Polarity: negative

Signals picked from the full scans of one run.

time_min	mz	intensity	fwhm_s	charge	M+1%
16.90	569.443	3.2e1	5	-	-
16.90	923.688	3.1e1	7	-	-
16.90	928.674	3.1e1	4	-	-
16.90	741.508	2.9e1	4	-	-
16.90	700.496	5.9e1	3	-	-
16.90	117.922	4.3e1	5	-	-
16.90	468.322	3.8e1	5	-	-
16.90	565.444	3.3e1	5	-	-
16.90	802.596	2.7e1	5	-	-
16.90	709.553	2.5e1	5	-	-
16.90	1092.752	2.4e1	7	-	-
16.90	1045.750	2.2e1	6	-	-
16.90	528.442	2.1e1	5	-	-
16.90	1139.801	1.8e1	7	-	-
16.91	914.669	3.1e1	4	-	-
16.91	349.239	2.8e1	4	-	-
16.91	529.436	2.3e1	5	-	-
16.91	1103.799	1.6e1	6	-	-
16.91	694.531	1.6e1	5	-	-
16.92	760.620	2.9e1	7	-	-
16.92	612.449	2.6e1	4	-	-
16.93	829.631	4.8e1	6	-	-
16.93	846.616	4.5e1	4	-	-
16.93	541.418	3.6e1	8	-	-
16.93	1098.777	3.2e1	9	-	-
16.93	1007.739	3.1e1	5	-	-
16.93	325.183	2.7e1	13	-	-
16.93	1093.802	2.1e1	4	-	-
16.94	1019.740	4.8e1	18	-	-
16.94	578.456	4.6e1	3	-	-
16.94	1080.810	2.8e1	5	-	-
16.94	1009.754	2.6e1	5	-	-
16.94	910.682	2.3e1	8	-	-
16.94	1106.780	2.0e1	5	-	-
16.95	725.515	4.1e1	4	-	-
16.95	533.443	3.6e1	6	-	-
16.95	935.673	3.0e1	4	-	-
16.95	761.602	2.9e1	4	-	-
16.95	876.627	2.2e1	3	-	-
16.95	889.668	6.8e1	7	-	-
16.95	1133.827	3.6e1	17	-	-
16.95	1085.752	2.6e1	4	-	-
16.95	995.723	2.5e1	6	-	-
16.95	1095.759	2.5e1	5	-	-
16.96	681.518	5.1e1	8	-	-
16.96	1134.792	1.9e1	8	-	-
16.96	967.694	1.8e1	4	-	-
16.97	479.327	5.0e1	6	-	-
16.97	1033.766	4.1e1	5	-	-
16.97	969.716	2.2e1	3	-	-
16.97	895.697	2.0e1	6	-	-
16.98	627.450	3.3e1	4	-	-
16.98	264.169	2.0e1	5	-	-
16.99	891.670	3.2e1	4	-	-
16.99	1007.731	2.8e1	4	-	-
16.99	989.709	2.0e1	4	-	-
17.00	1036.766	4.4e1	3	-	-
17.00	639.460	2.1e1	5	-	-
17.01	727.490	3.0e1	4	-	-
17.01	1006.726	2.4e1	8	-	-
17.01	975.718	2.0e1	4	-	-
17.01	571.381	5.3e1	5	-	-
17.01	113.926	4.7e1	33	-	-
17.01	921.632	2.8e1	4	-	-
17.01	890.698	2.6e1	4	-	-
17.02	577.441	3.1e1	3	-	-
17.02	803.573	2.6e1	4	-	-
17.02	1148.839	2.5e1	5	-	-
17.02	925.244	2.4e1	4	-	-
17.02	561.425	2.3e1	4	-	-
17.02	972.680	1.9e1	3	-	-
17.03	860.598	6.3e1	9	-	-
17.03	1033.753	4.7e1	3	-	-
17.03	926.700	4.2e1	6	-	-
17.03	912.679	3.0e1	7	-	-
17.03	164.837	3.0e1	14	-	-
17.03	1038.754	2.6e1	10	-	-
17.03	775.598	2.3e1	3	-	-
17.04	925.665	5.4e1	3	-	-
17.04	957.704	4.5e1	3	-	-
17.04	935.664	3.7e1	5	-	-
17.04	1003.729	2.2e1	7	-	-
17.04	713.181	1.9e1	3	-	-
17.05	919.666	4.9e1	5	-	-
17.05	135.893	4.7e1	17	-	-
17.05	905.668	3.5e1	4	-	-
17.05	1022.735	3.3e1	6	-	-
17.05	956.702	3.2e1	11	-	-
17.05	1121.840	3.1e1	8	-	-
17.05	994.728	2.9e1	5	-	-
17.05	1031.709	2.2e1	5	-	-
17.05	1139.813	1.6e1	4	-	-
17.06	1019.731	6.1e1	13	1	70
17.06	523.350	4.3e1	2	-	-
17.06	199.852	3.8e1	10	-	-
17.06	941.710	3.2e1	3	-	-
17.06	909.653	3.0e1	4	-	-
17.06	118.899	2.9e1	14	-	-
17.06	265.156	1.4e1	6	-	-
17.06	993.738	5.4e1	15	-	-
17.06	947.682	3.3e1	4	-	-
17.06	712.523	2.9e1	3	-	-
17.06	949.655	2.4e1	4	-	-
17.07	874.663	5.9e1	7	-	-
17.07	117.924	5.5e1	66	-	-
17.07	923.647	5.2e1	7	-	-
17.07	101.932	4.9e1	31	-	-
17.07	714.499	3.9e1	4	-	-
17.07	719.518	3.6e1	4	-	-
17.07	1092.776	3.4e1	4	1	99
17.07	1179.846	3.1e1	6	-	-
17.07	1108.800	2.0e1	9	-	-
17.07	155.865	1.3e1	3	-	-
17.08	627.461	7.0e1	6	-	-
17.08	913.665	6.2e1	8	-	-
17.08	955.691	4.6e1	10	-	-
17.08	1119.836	3.4e1	4	-	-
17.08	920.677	2.4e1	5	-	-
17.08	1089.771	2.2e1	3	-	-
17.09	931.703	6.9e1	5	-	-
17.09	144.923	5.2e1	22	-	-
17.09	509.343	4.4e1	8	-	-
17.09	871.653	4.4e1	3	-	-
17.09	805.618	3.3e1	4	1	70
17.09	1135.801	2.3e1	3	-	-
17.09	1062.762	2.0e1	4	-	-
17.09	827.647	1.8e1	3	-	-
17.10	1075.767	2.4e1	4	-	-
17.11	891.669	2.5e1	3	-	-
17.11	742.533	2.2e1	4	-	-
17.12	939.689	3.7e1	3	-	-
17.12	349.231	3.7e1	3	-	-
17.12	944.706	4.2e1	8	-	-
17.12	1051.764	3.3e1	5	-	-
17.12	1105.784	3.2e1	9	-	-
17.12	848.633	2.8e1	4	-	-
17.12	942.667	2.3e1	5	-	-
17.12	1045.733	2.0e1	4	-	-
17.13	945.672	5.6e1	7	-	-
17.13	132.870	5.4e1	7	-	-
17.13	585.379	5.3e1	5	-	-
17.13	927.697	4.5e1	5	-	-
17.13	832.609	4.4e1	3	-	-
17.13	958.698	3.4e1	7	-	-
17.13	407.270	1.6e1	4	-	-
17.14	871.666	5.1e1	3	-	-
17.14	914.689	3.8e1	8	-	-
17.14	649.251	3.2e1	4	-	-
17.14	1005.722	3.0e1	7	-	-
17.14	947.660	2.8e1	6	-	-
17.14	819.616	2.4e1	5	-	-
17.14	790.582	2.2e1	3	-	-
17.15	135.895	5.7e1	17	-	-
17.15	795.597	5.1e1	18	-	-
17.15	883.664	4.5e1	8	-	-
17.15	577.447	4.2e1	10	-	-
17.15	860.627	3.6e1	4	-	-
17.15	1098.763	2.5e1	4	-	-
17.15	201.801	1.5e1	6	-	-
17.16	831.615	6.2e1	3	1	67
17.16	725.525	6.0e1	3	-	-
17.16	1092.758	3.6e1	8	-	-
17.16	1169.816	3.2e1	16	-	-
17.16	178.842	1.8e1	6	-	-
17.17	943.696	6.1e1	6	-	-
17.17	1049.755	5.5e1	15	-	-
17.17	1036.778	5.4e1	4	-	-
17.17	978.706	4.2e1	7	-	-
17.17	937.666	4.1e1	5	-	-
17.17	759.597	3.6e1	4	-	-
17.17	1008.737	3.3e1	10	-	-
17.17	877.634	2.4e1	8	-	-
17.17	779.619	2.3e1	8	-	-
17.17	682.512	2.2e1	12	-	-
17.17	325.189	2.0e1	2	-	-
17.17	943.707	5.8e1	7	-	-
17.17	925.678	5.4e1	7	-	-
17.17	485.291	4.9e1	7	-	-
17.17	234.818	4.2e1	15	-	-
17.17	806.625	2.5e1	4	-	-
17.17	970.758	1.7e1	3	-	-
17.17	1153.813	1.6e1	4	-	-
17.18	599.380	6.9e1	3	-	-
17.18	941.698	3.6e1	5	-	-
17.18	829.605	3.4e1	4	-	-
17.18	1091.784	3.2e1	7	-	-
17.18	935.659	2.3e1	5	-	-
17.18	882.663	2.0e1	5	-	-
17.19	1050.760	5.0e1	15	-	-
17.19	872.669	4.4e1	10	-	-
17.19	672.528	4.3e1	5	-	-
17.19	199.850	4.2e1	5	-	-
17.19	369.302	3.6e1	3	-	-
17.19	958.718	3.1e1	11	-	-
17.19	776.572	2.8e1	3	-	-
17.19	1099.757	2.7e1	4	-	-
17.19	486.287	2.2e1	7	-	-
17.19	1043.772	2.0e1	4	-	-
17.19	910.686	1.9e1	5	-	-
17.20	955.712	5.8e1	7	1	57
17.20	773.584	5.2e1	7	-	-
17.20	101.933	5.1e1	5	-	-
17.20	1020.740	4.6e1	6	-	-
17.20	1037.755	4.0e1	5	-	-
17.20	796.613	3.2e1	15	-	-
17.20	686.493	3.0e1	4	-	-
17.20	1076.796	1.9e1	3	-	-
17.21	1033.763	5.4e1	7	-	-
17.21	557.400	4.2e1	3	-	-
17.21	1147.823	3.6e1	13	-	-
17.21	713.174	2.8e1	9	-	-
17.21	264.162	2.0e1	5	-	-
17.22	1008.713	2.7e1	5	-	-
17.22	170.834	1.4e1	4	-	-
17.23	900.659	6.2e1	8	-	-
17.23	1021.743	5.3e1	15	-	-
17.23	775.584	4.7e1	10	-	-
17.23	905.663	4.3e1	5	-	-
17.23	1180.833	4.2e1	8	-	-
17.23	1010.769	2.2e1	6	-	-
17.23	1037.784	4.5e1	4	-	-
17.23	825.613	2.1e1	5	-	-
17.23	1189.831	1.9e1	4	-	-
17.24	735.561	5.0e1	9	1	61
17.24	848.624	3.2e1	7	-	-
17.24	1107.799	3.1e1	11	-	-
17.24	1170.796	2.0e1	3	-	-
17.24	742.502	1.7e1	4	-	-
17.25	914.674	4.9e1	7	-	-
17.25	932.681	4.7e1	11	-	-
17.25	911.687	4.0e1	6	-	-
17.25	509.337	2.6e1	4	-	-
17.25	881.645	2.6e1	4	-	-
17.25	868.675	2.0e1	5	-	-
17.26	759.578	3.4e1	6	-	-
17.26	438.346	2.9e1	12	-	-
17.26	995.739	2.4e1	6	-	-
17.26	1087.763	1.7e1	5	-	-
17.27	1179.844	6.0e1	10	-	-
17.27	1034.776	5.5e1	4	-	-
17.27	703.481	4.2e1	3	-	-
17.27	349.241	3.5e1	5	-	-
17.27	973.687	2.8e1	5	-	-
17.27	1148.812	2.4e1	7	-	-
17.27	1098.764	2.3e1	3	-	-
17.28	1080.782	4.6e1	4	-	-
17.28	883.646	4.1e1	4	-	-
17.28	830.615	3.9e1	6	-	-
17.28	1022.750	3.2e1	6	-	-
17.28	406.268	2.9e1	3	-	-
17.28	543.442	2.3e1	6	-	-
17.28	673.514	1.9e1	4	-	-
17.28	625.515	1.6e1	5	-	-
17.28	861.626	3.8e1	4	-	-
17.28	884.704	2.4e1	4	-	-
17.28	1101.778	2.2e1	7	-	-
17.28	981.711	1.3e1	4	-	-
17.29	1023.730	3.4e1	5	-	-
17.29	819.572	3.2e1	4	-	-
17.29	807.632	3.2e1	4	-	-
17.29	468.328	2.7e1	4	-	-
17.29	1099.798	2.3e1	4	-	-
17.29	1047.772	2.1e1	5	-	-
17.30	943.707	5.8e1	7	-	-
17.30	787.571	4.9e1	5	-	-
17.30	1107.773	3.1e1	4	-	-
17.30	909.677	2.3e1	6	-	-
17.30	1181.825	2.2e1	9	-	-
17.31	1050.756	4.6e1	9	-	-
17.31	485.278	4.5e1	8	-	-
17.31	933.692	3.4e1	6	-	-
17.32	727.493	5.2e1	6	-	-
17.32	955.703	4.5e1	3	-	-
17.32	1034.756	3.9e1	12	-	-
17.32	1092.784	3.5e1	6	-	-
17.32	967.670	1.8e1	4	-	-
17.33	1049.767	6.6e1	17	-	-
17.33	847.625	6.0e1	8	-	-
17.33	1019.737	6.0e1	18	-	-
17.33	701.494	4.1e1	6	-	-
17.33	1048.774	1.8e1	7	-	-
17.33	789.224	1.3e1	5	-	-
17.34	963.656	2.1e1	4	-	-
17.34	853.674	1.8e1	5	-	-
17.34	172.834	1.2e1	6	-	-
17.34	860.617	4.0e1	5	-	-
17.34	961.665	3.0e1	4	-	-
17.34	783.595	2.7e1	4	-	-
17.34	823.630	2.1e1	3	-	-
17.34	1013.712	2.1e1	3	-	-
17.34	1087.784	1.9e1	6	-	-
17.35	914.684	5.4e1	6	-	-
17.35	485.293	4.3e1	6	-	-
17.35	199.854	4.0e1	3	-	-
17.35	1147.803	3.8e1	4	-	-
17.35	881.680	2.0e1	5	-	-
17.35	985.608	1.9e1	4	-	-
17.35	1191.824	1.4e1	3	-	-
17.36	1036.788	5.6e1	6	-	-
17.36	714.525	4.5e1	7	-	-
17.36	891.682	3.4e1	8	-	-
17.36	742.504	3.1e1	5	-	-
17.36	892.671	1.7e1	6	-	-
17.36	1031.755	1.7e1	5	-	-
17.36	744.572	1.5e1	4	-	-
17.37	913.669	7.1e1	7	-	-
17.37	700.515	7.0e1	5	-	-
17.37	904.676	6.3e1	10	-	-
17.37	482.340	6.0e1	4	-	-
17.37	978.705	5.7e1	9	-	-
17.37	944.687	4.9e1	9	-	-
17.37	937.662	4.6e1	13	-	-
17.37	1133.815	3.0e1	4	-	-
17.37	1076.755	2.4e1	4	-	-
17.37	218.824	2.0e1	5	-	-
17.38	859.622	6.2e1	15	-	-
17.38	1033.769	5.8e1	14	-	-
17.38	1067.772	3.0e1	8	-	-
17.38	726.541	2.6e1	5	-	-
17.38	1051.796	2.6e1	5	-	-
17.38	691.558	2.6e1	9	-	-
17.38	969.706	2.4e1	7	-	-
17.38	489.389	2.3e1	3	-	-
17.38	178.841	1.5e1	3	-	-
17.38	170.832	1.4e1	6	-	-
17.39	782.617	5.0e1	8	-	-
17.39	945.691	4.7e1	6	-	-
17.39	113.926	4.5e1	12	-	-
17.39	1022.746	3.6e1	4	-	-
17.39	1106.796	2.8e1	9	-	-
17.39	693.516	2.7e1	3	-	-
17.39	155.864	1.6e1	5	-	-
17.39	713.500	6.1e1	6	-	-
17.39	132.868	5.8e1	17	-	-
17.39	1091.783	4.5e1	6	-	-
17.39	796.596	3.8e1	2	-	-
17.39	1008.725	3.7e1	17	-	-
17.39	725.547	3.5e1	7	-	-
17.39	959.671	3.2e1	4	-	-
17.39	830.595	3.1e1	5	-	-
17.39	819.576	2.2e1	5	-	-
17.40	874.666	6.0e1	12	1	83
17.40	925.694	5.4e1	5	1	73
17.40	920.674	4.5e1	8	-	-
17.40	132.901	3.6e1	19	-	-
17.40	956.707	3.2e1	5	-	-
17.40	509.359	2.9e1	3	-	-
17.40	1093.750	2.7e1	4	-	-
17.40	1149.802	2.0e1	6	-	-
17.40	816.607	1.8e1	4	-	-
17.41	914.671	6.9e1	3	-	-
17.41	711.514	5.9e1	13	-	-
17.41	667.516	4.5e1	5	-	-
17.41	867.665	4.2e1	8	-	-
17.41	1135.815	4.1e1	4	-	-
17.41	946.668	3.3e1	6	-	-
17.41	941.724	2.8e1	4	-	-
17.41	493.400	1.9e1	3	-	-
17.42	671.508	5.9e1	2	-	-
17.42	483.327	2.9e1	8	-	-
17.42	743.594	2.8e1	5	-	-
17.42	679.515	2.5e1	3	-	-
17.42	1169.817	2.4e1	6	-	-
17.42	925.233	2.2e1	7	-	-
17.42	293.178	2.1e1	5	-	-
17.42	828.598	2.0e1	5	-	-
17.42	249.147	1.9e1	5	-	-
17.43	437.336	6.5e1	4	-	-
17.43	767.616	6.4e1	4	-	-
17.43	452.334	5.7e1	7	-	-
17.43	234.820	5.0e1	8	-	-
17.43	1050.779	4.3e1	5	-	-
17.43	505.329	4.0e1	3	-	-
17.43	883.652	3.3e1	4	-	-
17.43	798.617	2.9e1	3	-	-
17.43	483.341	2.1e1	4	-	-
17.43	644.462	1.9e1	5	-	-
17.44	944.705	4.8e1	5	-	-
17.44	797.583	3.6e1	3	-	-
17.44	1062.779	2.1e1	5	-	-
17.44	784.612	1.3e1	6	-	-
17.44	1021.734	5.3e1	13	-	-
17.44	911.683	3.7e1	4	-	-
17.44	719.592	3.1e1	4	-	-
17.45	803.526	3.4e1	3	-	-
17.45	729.502	2.9e1	5	-	-
17.46	1148.820	3.4e1	6	-	-
17.46	743.571	2.5e1	3	-	-
17.46	936.689	1.6e1	4	-	-
17.46	1103.814	1.6e1	4	-	-
17.47	1119.791	3.6e1	8	-	-
17.47	1051.753	3.4e1	7	-	-
17.47	827.609	3.0e1	6	-	-
17.47	137.895	2.5e1	6	-	-
17.47	1134.804	2.5e1	4	-	-
17.47	724.562	2.1e1	3	-	-
17.48	913.679	7.0e1	15	-	-
17.48	701.521	3.2e1	4	-	-
17.48	1099.775	2.9e1	6	-	-
17.48	925.207	2.4e1	4	-	-
